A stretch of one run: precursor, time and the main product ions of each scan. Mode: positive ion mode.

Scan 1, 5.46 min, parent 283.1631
m/z, intensité
233.131, 100
224.125, 87
215.119, 80
251.139, 24
196.097, 20
269.109, 18
205.103, 15
263.148, 14
119.082, 13
260.145, 12
209.933, 12
272.157, 11
233.080, 10
267.878, 10
223.121, 9
236.120, 9
254.145, 9
225.137, 9
271.163, 8
176.110, 8
199.147, 8
95.083, 8
134.999, 8
274.100, 8
274.148, 8
164.087, 7
193.023, 7
203.104, 7

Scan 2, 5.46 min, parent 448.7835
m/z, intensité
446.279, 100
446.782, 78
447.246, 68
437.277, 48
429.242, 19
410.264, 15
437.773, 14
133.065, 14
411.217, 12
373.278, 11
419.268, 11
173.129, 10
413.294, 10
187.120, 9
195.145, 9
430.225, 9
231.176, 9
415.226, 9
427.263, 9
119.086, 8
225.158, 8
431.310, 8
436.275, 8
159.121, 8
411.296, 8
427.768, 8
253.081, 8
189.081, 8

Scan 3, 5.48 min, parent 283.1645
m/z, intensité
224.127, 100
215.121, 59
233.130, 54
272.156, 31
274.160, 31
260.148, 26
283.166, 14
263.158, 13
242.139, 12
178.100, 11
251.144, 10
217.166, 9
119.090, 9
135.117, 8
270.192, 8
273.158, 8
213.160, 8
223.119, 7
240.204, 7
75.024, 7
214.910, 7
155.107, 7
187.151, 7
265.242, 7
143.061, 7
253.828, 7
171.097, 6
127.116, 6

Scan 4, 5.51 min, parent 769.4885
m/z, intensité
279.233, 100
280.236, 18
355.264, 13
373.276, 11
123.118, 6
371.262, 5
391.281, 5
353.250, 5
209.155, 5
281.239, 4
374.281, 3

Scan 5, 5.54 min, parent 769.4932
m/z, intensité
279.234, 100
280.238, 20
355.266, 15
373.275, 14
374.277, 7
371.260, 6
353.249, 6
389.267, 5
409.296, 5
391.286, 5
407.279, 4
123.117, 4
281.244, 4
149.134, 3
137.134, 3
195.142, 3
167.110, 3

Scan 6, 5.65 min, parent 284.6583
m/z, intensité
232.125, 100
223.116, 56
262.141, 48
241.130, 47
214.115, 42
218.131, 31
274.159, 28
253.139, 26
261.829, 24
271.148, 24
283.144, 23
271.130, 22
205.113, 20
282.158, 19
261.880, 18
244.129, 14
201.108, 14
171.040, 13
219.795, 13
176.072, 13
179.092, 13
116.063, 12
190.077, 12
263.147, 12
273.162, 12
86.102, 11
119.084, 11
195.125, 11

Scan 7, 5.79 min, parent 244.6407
m/z, intensité
242.137, 100
233.131, 73
224.126, 58
81.070, 14
206.115, 13
215.117, 13
203.103, 9
145.100, 7
210.114, 7
131.090, 6
137.015, 6
170.087, 6
187.040, 6
215.152, 6
234.129, 5
143.054, 5
164.083, 4
124.050, 4
157.073, 4
199.068, 4
197.103, 4
215.851, 4
173.094, 4
173.139, 4
183.087, 4
211.147, 4
180.092, 4

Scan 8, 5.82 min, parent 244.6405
m/z, intensité
242.140, 100
233.132, 76
224.128, 40
219.075, 13
161.076, 12
170.077, 12
215.124, 11
225.128, 11
214.116, 10
81.070, 10
201.129, 8
119.084, 8
150.065, 7
194.102, 7
183.104, 6
133.103, 6
183.090, 6
142.064, 6
176.072, 6
188.145, 6
184.080, 6
199.068, 6
239.178, 6
186.140, 5
238.218, 5
166.082, 5
242.105, 5
185.142, 5

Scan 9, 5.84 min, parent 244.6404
m/z, intensité
242.137, 100
233.130, 60
224.124, 23
196.094, 7
243.133, 6
215.119, 5
227.182, 5
234.138, 5
105.069, 5
81.066, 5
183.086, 4
198.156, 4
203.103, 4
83.047, 3
207.023, 3

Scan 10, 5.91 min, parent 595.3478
m/z, intensité
180.103, 100
303.171, 51
595.350, 22
305.185, 11
181.107, 11
304.174, 10
470.267, 8
345.184, 7
593.339, 5
124.077, 3

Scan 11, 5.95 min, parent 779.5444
m/z, intensité
387.253, 100
357.281, 56
369.243, 29
388.257, 23
389.271, 7
135.118, 7
370.248, 7
391.289, 6
311.202, 6
373.273, 6
215.179, 6
358.284, 5
161.133, 5
351.235, 5
355.268, 4
175.149, 4
327.271, 4
211.151, 4
275.196, 4
221.155, 4
390.267, 4
86.095, 3
776.413, 3

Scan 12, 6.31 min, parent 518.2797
m/z, intensité
495.264, 100
467.269, 65
449.254, 58
499.281, 49
447.244, 35
132.101, 34
431.255, 33
353.251, 33
493.247, 29
516.372, 29
131.088, 27
173.138, 27
373.279, 25
413.244, 23
465.251, 22
450.261, 22
466.257, 19
161.136, 19
371.263, 19
415.211, 18
124.041, 18
516.337, 18
262.258, 17
171.075, 16
497.274, 16
276.172, 16
319.247, 16
469.271, 16

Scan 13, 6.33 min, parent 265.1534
m/z, intensité
245.145, 100
224.135, 95
233.135, 63
95.084, 57
244.123, 53
161.131, 51
171.051, 48
235.125, 48
165.176, 38
109.100, 37
198.120, 37
116.987, 36
188.977, 36
214.103, 36
256.208, 36
215.059, 35
128.985, 33
249.047, 33
173.131, 32
173.064, 30
182.090, 30
243.135, 29
178.103, 28
234.099, 28
255.146, 28
113.964, 27
79.054, 26
143.085, 26

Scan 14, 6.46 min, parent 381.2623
m/z, intensité
381.262, 100
379.241, 15
379.283, 13
173.101, 10
165.173, 10
323.220, 9
201.166, 9
107.075, 8
165.061, 8
224.156, 8
317.247, 8
285.732, 7
153.997, 7
167.181, 7
290.146, 6
175.109, 6
276.163, 6
245.129, 6
84.085, 6
95.084, 6
132.000, 6
157.107, 6
219.060, 6
315.176, 6
145.064, 5
149.099, 5
165.128, 5
174.103, 5

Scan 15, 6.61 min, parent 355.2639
m/z, intensité
355.269, 100
147.117, 27
133.102, 22
109.099, 16
159.118, 14
131.043, 13
273.184, 13
81.071, 13
145.102, 12
213.166, 11
257.229, 11
109.065, 11
234.115, 11
339.255, 11
344.664, 11
148.118, 10
331.162, 10
264.175, 10
185.119, 9
207.137, 9
317.175, 9
350.245, 9
105.069, 9
251.176, 9
129.101, 9
173.131, 9
299.203, 9
314.671, 9

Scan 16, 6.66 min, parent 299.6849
m/z, intensité
256.152, 100
238.145, 43
265.159, 36
183.108, 35
284.296, 32
268.159, 30
167.047, 24
145.019, 20
93.072, 19
213.153, 19
247.146, 19
277.164, 19
196.111, 18
147.066, 18
205.158, 18
276.158, 18
195.088, 17
229.139, 17
185.138, 16
200.112, 16
216.126, 16
233.785, 16
259.123, 16
137.043, 16
200.171, 16
232.068, 16
129.074, 15
155.083, 15

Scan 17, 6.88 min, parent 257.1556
m/z, intensité
225.136, 100
234.139, 67
246.150, 27
107.086, 18
178.093, 16
237.140, 16
233.130, 15
243.148, 12
157.072, 12
163.073, 12
177.085, 11
207.121, 11
180.097, 11
224.122, 9
171.084, 9
206.109, 8
95.084, 8
204.114, 8
156.066, 7
189.050, 7
189.094, 7
184.086, 7
255.157, 7
215.061, 6
253.114, 6
141.053, 6
158.077, 6
135.057, 6

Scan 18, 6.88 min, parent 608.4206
m/z, intensité
357.280, 100
608.421, 96
449.258, 49
431.250, 33
413.236, 27
358.283, 18
467.275, 15
432.249, 13
450.264, 13
599.413, 11
468.267, 8
599.914, 8
448.248, 8
447.250, 8
135.117, 7
359.290, 7
247.166, 7
395.230, 7
149.133, 6
430.241, 6
414.240, 6
590.415, 6
221.154, 6
394.263, 5
396.234, 5
465.254, 5
203.180, 5
411.761, 5

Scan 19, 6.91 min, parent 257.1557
m/z, intensité
225.135, 100
234.139, 72
246.150, 47
243.144, 22
107.086, 22
255.158, 20
233.128, 16
184.096, 15
216.128, 14
197.106, 12
237.144, 11
157.069, 10
163.076, 10
207.125, 10
235.142, 10
178.092, 9
159.071, 8
213.084, 8
204.117, 8
180.099, 7
237.088, 7
171.088, 7
170.079, 7
217.134, 7
242.142, 7
243.108, 7
185.106, 7
183.092, 6

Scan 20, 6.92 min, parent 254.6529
m/z, intensité
225.136, 100
234.139, 100
243.149, 34
147.118, 24
109.107, 20
234.100, 20
187.102, 16
171.086, 15
189.050, 15
135.122, 15
204.111, 15
221.083, 13
237.075, 13
137.050, 13
216.117, 11
235.143, 11
133.162, 10
186.096, 10
192.106, 10
177.131, 10
164.070, 10
246.146, 9
136.933, 9
136.043, 9
207.009, 9
110.101, 8
150.064, 8

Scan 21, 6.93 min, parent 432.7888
m/z, intensité
357.281, 100
431.249, 84
421.282, 76
412.275, 60
412.775, 37
403.270, 35
421.776, 35
413.238, 35
358.281, 19
395.229, 18
411.770, 16
422.286, 15
403.772, 14
414.243, 12
119.086, 10
147.120, 9
396.315, 8
133.100, 8
117.069, 7
389.207, 7
215.176, 7
413.286, 7
149.127, 6
135.082, 6
123.080, 6
120.962, 6
394.266, 6
415.207, 6

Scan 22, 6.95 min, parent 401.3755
m/z, intensité
401.375, 100
133.062, 39
358.292, 14
399.183, 13
324.291, 9
399.318, 7
215.184, 7
268.228, 6
275.204, 6
134.064, 6
188.152, 6
385.306, 5
102.054, 5
149.132, 5
171.117, 5
399.355, 5
294.286, 4
375.238, 4
399.231, 4
135.120, 4
150.138, 4
221.159, 3
295.872, 3
395.783, 3
81.070, 3
211.207, 3
145.101, 3
249.191, 3

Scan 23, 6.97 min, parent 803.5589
m/z, intensité
415.284, 100
410.269, 74
357.281, 72
433.294, 31
329.251, 28
413.267, 26
416.286, 25
410.329, 25
358.283, 21
411.270, 21
408.310, 20
414.267, 12
238.254, 11
355.264, 10
785.588, 10
375.288, 9
411.222, 9
347.256, 8
412.275, 8
411.331, 7
608.427, 7
195.140, 6
608.919, 6
256.266, 6
786.597, 5
373.281, 5
308.270, 5
409.319, 5

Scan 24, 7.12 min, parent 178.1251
m/z, intensité
178.125, 100
119.052, 12
167.029, 8
95.082, 7
175.023, 7
131.000, 6
98.974, 6
145.032, 6

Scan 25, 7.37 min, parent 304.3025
m/z, intensité
304.304, 100
91.054, 22
212.238, 16
302.308, 10
184.077, 8
81.069, 4
284.295, 3
240.097, 2
213.243, 2
111.123, 2
141.037, 2
125.000, 2
123.927, 2
165.045, 2
205.047, 2
250.105, 2
241.071, 1
293.171, 1
162.143, 1
82.033, 1
166.083, 1
227.121, 1
161.132, 1
104.103, 1
178.087, 1
295.142, 1
107.084, 1
117.068, 1

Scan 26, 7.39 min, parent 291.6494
m/z, intensité
184.074, 100
228.981, 96
104.107, 68
162.947, 61
86.095, 53
269.855, 49
136.930, 46
240.103, 40
123.114, 36
216.979, 36
118.921, 35
274.201, 33
175.163, 31
154.943, 31
172.953, 31
181.031, 31
226.121, 27
198.961, 26
210.972, 26
284.908, 26
105.070, 25
278.289, 25
91.059, 23
184.039, 23
231.119, 23
79.046, 22
124.985, 22
180.956, 22

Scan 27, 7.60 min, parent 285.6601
m/z, intensité
277.158, 100
276.884, 50
184.072, 32
162.945, 31
125.001, 25
267.882, 23
248.017, 19
258.050, 19
269.779, 18
104.104, 18
169.051, 17
86.094, 17
147.884, 17
167.047, 16
270.047, 16
158.029, 15
234.986, 15
138.941, 14
232.974, 14
281.205, 14
95.086, 14
276.172, 14
133.099, 13
151.055, 13
178.987, 13
276.950, 13

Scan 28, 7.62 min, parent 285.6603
m/z, intensité
184.072, 100
104.106, 66
228.983, 62
112.990, 47
277.158, 38
216.981, 32
180.958, 28
118.923, 27
236.140, 27
268.300, 26
193.103, 25
118.835, 22
212.988, 22
275.842, 22
252.120, 22
254.991, 22
266.282, 22
241.149, 21
268.148, 20
272.796, 20
198.967, 19
210.075, 19
154.173, 18
268.759, 18
167.048, 18
172.955, 18
236.968, 18
127.007, 17

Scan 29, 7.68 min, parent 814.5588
m/z, intensité
518.323, 100
459.249, 38
519.326, 26
104.107, 10
460.250, 8
313.274, 4

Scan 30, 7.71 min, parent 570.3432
m/z, intensité
570.342, 100
516.309, 83
158.081, 35
122.060, 24
184.075, 24
568.339, 24
176.092, 21
220.038, 19
517.315, 19
140.071, 15
534.314, 13
276.067, 13
104.106, 12
509.261, 7
438.299, 7
518.312, 7
552.342, 6
504.308, 3
535.303, 3
567.331, 3
505.306, 3
83.088, 3
313.260, 3
498.297, 3
125.000, 3
387.296, 3
266.286, 3
535.340, 2

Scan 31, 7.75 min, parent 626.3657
m/z, intensité
626.367, 100
542.324, 99
188.093, 66
122.062, 37
590.351, 31
220.038, 25
608.349, 24
591.344, 23
276.068, 23
152.070, 20
543.324, 20
170.084, 15
206.101, 13
189.100, 9
464.310, 9
572.345, 8
292.298, 7
524.301, 6
624.344, 6
277.061, 6
608.285, 6
106.065, 6
624.448, 6
128.071, 6
134.059, 6
126.025, 5
544.317, 5
623.392, 5

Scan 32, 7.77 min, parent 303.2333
m/z, intensité
303.232, 100
117.068, 19
81.070, 18
123.122, 15
113.060, 14
107.085, 14
184.077, 14
122.103, 12
247.171, 12
154.943, 12
207.143, 11
131.082, 11
267.218, 10
91.054, 10
183.114, 10
189.160, 10
240.103, 9
233.154, 9
119.086, 9
137.134, 9
135.081, 8
173.100, 8
257.008, 8
280.811, 8
285.225, 8
205.156, 7
167.107, 7
230.991, 7

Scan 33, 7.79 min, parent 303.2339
m/z, intensité
303.237, 100
120.081, 20
107.086, 19
212.231, 19
145.106, 16
154.935, 16
127.077, 15
288.200, 14
84.089, 13
176.153, 12
270.331, 11
113.883, 11
157.089, 11
180.102, 11
224.173, 11
121.109, 10
124.073, 10
161.132, 10
249.101, 10
93.067, 10
151.089, 10
175.149, 10
205.121, 10
91.053, 9
181.144, 9
128.059, 9
261.841, 9
270.163, 9

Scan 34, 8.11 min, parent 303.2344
m/z, intensité
303.233, 100
105.071, 31
145.102, 28
183.117, 28
157.105, 22
184.076, 19
133.092, 18
201.166, 18
132.088, 17
175.150, 17
159.117, 16
117.070, 15
139.033, 14
149.084, 14
285.217, 14
193.195, 13
237.182, 13
76.069, 12
161.090, 12
208.976, 12
244.216, 12
262.163, 12
105.052, 12
129.070, 12
217.007, 12
276.053, 12
141.068, 12
131.086, 11

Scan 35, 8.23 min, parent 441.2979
m/z, intensité
441.298, 100
439.299, 5
288.246, 4
438.311, 4
80.064, 3
266.280, 3
351.164, 3
267.289, 3
424.341, 3
187.060, 3
394.808, 3
431.209, 3
106.073, 2
83.047, 2
127.114, 2
315.162, 2
334.187, 2
126.022, 2
131.085, 2
439.342, 2
319.038, 2
331.274, 2
421.331, 2
425.409, 2
161.071, 2
161.967, 2
228.213, 2
349.242, 2

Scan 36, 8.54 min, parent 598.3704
m/z, intensité
283.266, 100
544.340, 54
598.372, 48
265.255, 25
158.082, 22
176.093, 18
122.060, 17
341.304, 13
276.064, 12
140.071, 11
220.040, 11
184.073, 10
247.239, 9
545.339, 8
595.387, 6
466.327, 6
562.338, 6
153.128, 6
163.151, 5
284.268, 5
139.110, 5
179.119, 5
294.319, 5
149.133, 4
583.333, 4
121.103, 4
171.137, 4
248.243, 4

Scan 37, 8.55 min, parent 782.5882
m/z, intensité
482.324, 100
341.307, 49
483.332, 20
342.309, 11
310.311, 10
464.318, 8
524.377, 6
184.080, 5
484.330, 4
525.378, 3

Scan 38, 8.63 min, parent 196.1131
m/z, intensité
196.112, 100
149.016, 60
131.002, 53
95.089, 33
167.019, 22
93.069, 14
109.102, 13
112.989, 13
100.040, 11
135.117, 11
100.990, 10
123.083, 10
91.056, 10
151.018, 10
159.114, 10
185.037, 9
107.086, 8
140.951, 7
179.141, 7
178.125, 7
121.099, 6
98.104, 5

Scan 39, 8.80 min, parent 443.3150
m/z, intensité
182.081, 100
443.320, 89
136.075, 87
263.239, 25
441.315, 20
246.991, 20
315.279, 19
119.087, 17
314.285, 17
440.417, 17
237.224, 15
131.092, 13
264.148, 13
395.255, 13
341.231, 13
120.052, 12
127.110, 12
173.135, 12
119.053, 12
164.038, 12
246.226, 11
373.204, 11
165.095, 11
227.130, 11
111.118, 10
344.286, 10
379.258, 10
123.048, 10

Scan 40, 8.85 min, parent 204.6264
m/z, intensité
193.118, 100
149.012, 69
167.023, 49
131.003, 46
202.125, 25
121.102, 19
97.099, 17
95.083, 11
135.111, 9
184.113, 7
79.054, 7
134.997, 6
194.113, 6
112.992, 6
149.143, 6
83.084, 5
126.100, 5
177.168, 5
168.027, 5
193.826, 5
139.110, 4
123.117, 4
145.102, 4
125.097, 4
132.005, 4
188.070, 4
81.070, 4
111.113, 4

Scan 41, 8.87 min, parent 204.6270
m/z, intensité
193.119, 100
149.014, 53
131.002, 32
167.024, 20
137.135, 12
135.117, 11
202.122, 10
81.069, 9
98.974, 8
95.084, 7
97.102, 6
121.103, 5
83.086, 4
147.064, 4
184.114, 4
132.008, 4
195.114, 4
151.022, 4
77.028, 3
150.018, 3
83.048, 3
111.116, 3
112.992, 3
194.122, 3

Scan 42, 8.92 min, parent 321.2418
m/z, intensité
321.239, 100
308.689, 20
319.230, 16
182.989, 13
150.103, 11
296.168, 11
81.069, 10
121.026, 9
301.217, 9
305.258, 9
119.048, 8
307.255, 7
161.139, 7
277.216, 7
319.160, 7
207.167, 7
217.113, 6
79.053, 6
191.024, 6
218.036, 6
300.065, 6
153.126, 5
229.101, 5
163.142, 4
259.193, 4
305.214, 4

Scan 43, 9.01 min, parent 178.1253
m/z, intensité
178.123, 100
76.020, 8
105.059, 7
159.133, 6
134.038, 5
119.051, 4

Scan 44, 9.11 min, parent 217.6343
m/z, intensité
206.124, 100
149.013, 96
167.023, 57
197.122, 45
131.003, 43
215.128, 20
185.035, 16
161.136, 14
133.101, 12
112.993, 11
186.125, 10
197.199, 9
149.131, 8
150.020, 8
151.003, 8
93.067, 7
79.051, 6
105.068, 6
119.087, 6
192.122, 6
81.055, 6
96.091, 6
98.971, 6
116.964, 6
204.136, 6
134.105, 6
203.058, 5
74.973, 5

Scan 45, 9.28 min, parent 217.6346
m/z, intensité
197.123, 100
206.127, 87
149.013, 75
131.003, 66
167.022, 20
198.124, 10
109.100, 9
197.092, 9
95.084, 8
110.106, 8
133.102, 7
175.149, 7
86.975, 7
123.116, 7
81.071, 7
77.040, 5
168.028, 5
197.802, 4
176.153, 4
79.053, 4
133.016, 3
153.012, 3
215.132, 3
98.975, 3
111.115, 3
85.102, 3
133.000, 3
154.131, 3

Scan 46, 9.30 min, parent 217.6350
m/z, intensité
206.127, 100
197.121, 90
149.013, 78
167.024, 74
131.002, 68
81.070, 30
109.098, 18
123.116, 16
163.153, 14
97.104, 14
95.088, 11
151.146, 10
79.055, 10
83.084, 9
112.991, 9
215.073, 9
80.057, 8
194.120, 8
95.049, 7
110.915, 7
116.989, 7
147.120, 7
191.112, 7
160.101, 6
199.768, 6
135.120, 6
118.997, 6
171.020, 6

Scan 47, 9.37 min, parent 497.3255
m/z, intensité
155.012, 100
497.320, 99
229.046, 57
140.071, 35
98.984, 23
173.021, 22
325.309, 12
230.053, 11
424.292, 9
184.076, 9
494.341, 9
495.358, 9
495.324, 8
141.070, 8
423.287, 8
95.085, 8
404.209, 6
495.264, 6
156.012, 5
427.296, 5
249.256, 4
312.176, 4
459.296, 4
283.062, 4
339.261, 4
192.188, 4
327.340, 4
485.720, 4

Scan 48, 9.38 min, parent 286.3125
m/z, intensité
286.314, 100
83.090, 10
244.159, 10
148.115, 10
206.121, 8
267.212, 7
85.102, 7
284.266, 6
156.141, 6
173.122, 6
235.156, 5
136.114, 5
198.966, 5
243.888, 3

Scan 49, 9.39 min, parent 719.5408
m/z, intensité
377.267, 100
378.271, 26
365.267, 19
545.400, 11
374.260, 10
367.281, 9
184.074, 7
374.761, 7
369.261, 5
368.261, 5
551.401, 4
368.756, 4
545.897, 4
366.273, 3

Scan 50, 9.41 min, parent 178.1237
m/z, intensité
178.126, 100
91.053, 24
119.047, 14
109.075, 12
102.097, 11
131.001, 11
151.102, 8
149.014, 6

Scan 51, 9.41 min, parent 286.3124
m/z, intensité
286.311, 100
209.115, 11
200.088, 10
107.086, 9
147.114, 9
155.058, 8
284.336, 8
129.073, 8
138.135, 8
222.110, 8
239.094, 7
267.271, 6
99.118, 6
173.094, 6
243.147, 5
173.119, 5
225.164, 5
113.055, 3

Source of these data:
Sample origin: Mus musculus
Instrument: maXis
Preparation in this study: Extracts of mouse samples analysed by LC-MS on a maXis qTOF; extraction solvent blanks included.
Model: MUP-uPA
Dataset: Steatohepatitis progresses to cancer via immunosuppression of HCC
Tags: HCC, NAFLD, NASH
Repository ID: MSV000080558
